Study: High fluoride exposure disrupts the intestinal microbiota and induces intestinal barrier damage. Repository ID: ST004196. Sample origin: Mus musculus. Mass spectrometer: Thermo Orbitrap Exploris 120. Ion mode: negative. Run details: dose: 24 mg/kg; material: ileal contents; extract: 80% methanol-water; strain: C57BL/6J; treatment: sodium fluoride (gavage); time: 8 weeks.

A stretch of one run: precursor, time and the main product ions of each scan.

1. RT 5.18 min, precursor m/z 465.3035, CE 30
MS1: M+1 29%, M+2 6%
96.960: 7
465.303: 100

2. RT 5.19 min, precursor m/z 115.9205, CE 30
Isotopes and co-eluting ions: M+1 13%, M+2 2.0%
99.926: 5
115.920: 100

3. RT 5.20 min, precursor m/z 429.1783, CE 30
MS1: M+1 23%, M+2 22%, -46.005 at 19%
67.070: 4
79.958: 5
100.934: 8
102.088: 4
102.933: 66
116.929: 8
130.939: 22
134.894: 4
289.146: 7
291.162: 41
293.178: 74
295.195: 9
337.167: 22
339.183: 100
375.129: 5
376.134: 4
393.137: 8

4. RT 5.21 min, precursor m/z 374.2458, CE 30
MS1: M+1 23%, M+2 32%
61.988: 17
78.959: 5
79.957: 5
96.960: 5
124.007: 10
134.007: 4
358.018: 5
374.245: 100

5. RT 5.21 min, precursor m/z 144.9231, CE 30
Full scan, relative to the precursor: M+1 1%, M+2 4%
100.933: 100
101.933: 2

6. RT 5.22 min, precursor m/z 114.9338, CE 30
97.931: 2
99.926: 2
114.934: 100

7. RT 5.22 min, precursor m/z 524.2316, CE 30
78.959: 11
79.957: 3
152.995: 100
171.006: 4
179.025: 5
275.119: 6
341.164: 3
437.266: 51
494.181: 3
509.205: 5
524.230: 76

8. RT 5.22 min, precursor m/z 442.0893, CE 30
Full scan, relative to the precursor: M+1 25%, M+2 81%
96.960: 2
160.842: 82
252.949: 2
407.120: 5
442.089: 100

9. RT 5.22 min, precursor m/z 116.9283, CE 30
99.926: 1
116.928: 100

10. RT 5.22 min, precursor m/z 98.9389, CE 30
41.939: 1
55.019: 2
71.014: 1
81.937: 1
98.939: 100

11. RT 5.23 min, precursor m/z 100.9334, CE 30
99.926: 1
100.933: 100

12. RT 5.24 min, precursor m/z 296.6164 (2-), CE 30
96.960: 3
134.894: 2
279.196: 1
296.616: 100
496.273: 3
497.276: 1

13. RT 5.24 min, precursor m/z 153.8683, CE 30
153.868: 100

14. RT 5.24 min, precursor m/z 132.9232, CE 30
100.933: 22
115.921: 100
116.921: 3
132.923: 40

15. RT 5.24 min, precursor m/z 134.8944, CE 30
134.866: 2
134.894: 100
134.922: 1

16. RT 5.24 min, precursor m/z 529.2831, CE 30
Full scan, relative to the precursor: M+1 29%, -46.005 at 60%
80.965: 1
96.960: 1
100.934: 1
116.929: 1
144.923: 1
529.282: 100

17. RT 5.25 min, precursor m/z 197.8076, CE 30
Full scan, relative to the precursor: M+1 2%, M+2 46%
160.842: 23
162.839: 63
197.808: 100

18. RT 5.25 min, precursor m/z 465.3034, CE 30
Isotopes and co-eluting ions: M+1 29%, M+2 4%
96.960: 8
465.303: 100

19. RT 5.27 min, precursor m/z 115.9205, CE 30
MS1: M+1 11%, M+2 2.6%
99.926: 5
115.920: 100

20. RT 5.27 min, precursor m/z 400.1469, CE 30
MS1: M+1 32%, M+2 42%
83.931: 1
99.926: 7
103.912: 24
118.900: 24
119.907: 10
135.902: 12
161.917: 2
199.850: 1
320.180: 2
346.162: 2
364.170: 57
400.147: 100

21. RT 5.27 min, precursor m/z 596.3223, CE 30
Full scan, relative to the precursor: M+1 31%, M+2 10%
100.933: 1
116.929: 1
146.024: 3
188.035: 1
206.045: 1
224.069: 1
311.295: 5
449.288: 1
514.280: 1
516.286: 1
536.372: 2
578.311: 3
596.321: 100

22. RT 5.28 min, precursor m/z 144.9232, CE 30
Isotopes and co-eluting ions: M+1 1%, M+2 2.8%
100.933: 100
101.933: 2

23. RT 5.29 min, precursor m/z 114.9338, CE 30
97.931: 2
99.926: 2
114.934: 100

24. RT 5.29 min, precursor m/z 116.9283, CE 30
73.029: 1
99.926: 1
116.928: 100

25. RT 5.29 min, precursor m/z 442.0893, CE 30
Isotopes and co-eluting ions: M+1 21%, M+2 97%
96.960: 3
160.842: 85
407.120: 4
442.089: 100

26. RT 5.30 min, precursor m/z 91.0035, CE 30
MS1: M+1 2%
44.998: 100

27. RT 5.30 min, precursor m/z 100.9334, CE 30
99.926: 1
100.933: 100
101.024: 1

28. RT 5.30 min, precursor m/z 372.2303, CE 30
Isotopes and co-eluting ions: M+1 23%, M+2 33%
51.080: 22
89.043: 45
91.897: 24
130.830: 24
149.009: 47
223.028: 99
224.028: 100
225.024: 29

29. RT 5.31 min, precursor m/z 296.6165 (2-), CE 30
79.958: 1
96.960: 3
134.895: 5
135.895: 1
296.616: 100
496.273: 2
497.276: 1

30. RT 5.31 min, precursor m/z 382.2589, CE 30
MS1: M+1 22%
59.014: 29
79.957: 100
80.965: 6
84.939: 4
99.926: 4
101.924: 3
116.928: 13
117.929: 12
118.926: 11
124.937: 8
140.137: 3
162.946: 3
337.262: 8
337.346: 61
339.185: 10
345.210: 5
365.342: 7

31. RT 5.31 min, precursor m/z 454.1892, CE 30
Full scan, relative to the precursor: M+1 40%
99.926: 5
106.114: 5
108.009: 4
116.928: 100
127.870: 11
136.842: 4
174.864: 4
185.076: 4
407.279: 100
408.282: 99
409.119: 5

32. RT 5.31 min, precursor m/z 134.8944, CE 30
134.866: 2
134.894: 100
134.922: 1

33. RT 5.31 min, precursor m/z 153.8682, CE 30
79.008: 1
153.868: 100

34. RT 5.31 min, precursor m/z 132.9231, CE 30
100.933: 23
115.920: 100
116.920: 3
132.923: 44

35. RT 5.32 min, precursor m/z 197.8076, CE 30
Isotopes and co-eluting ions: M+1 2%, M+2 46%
160.842: 23
162.839: 59
197.808: 100

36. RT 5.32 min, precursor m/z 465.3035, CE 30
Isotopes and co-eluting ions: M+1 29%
96.960: 7
465.303: 100

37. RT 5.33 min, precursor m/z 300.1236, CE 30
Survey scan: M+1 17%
134.894: 4
136.891: 4
138.019: 7
149.097: 2
159.936: 1
199.851: 7
200.851: 1
300.123: 100

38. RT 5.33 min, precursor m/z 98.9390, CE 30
55.019: 2
71.014: 1
98.939: 100

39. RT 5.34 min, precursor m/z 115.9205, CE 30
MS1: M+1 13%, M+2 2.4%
99.926: 5
115.920: 100

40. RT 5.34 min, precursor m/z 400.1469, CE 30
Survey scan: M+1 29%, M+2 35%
61.988: 3
85.947: 1
99.926: 7
103.912: 23
118.900: 25
119.907: 10
124.007: 29
135.902: 13
199.850: 2
320.180: 3
364.111: 2
364.170: 61
382.036: 3
400.147: 100
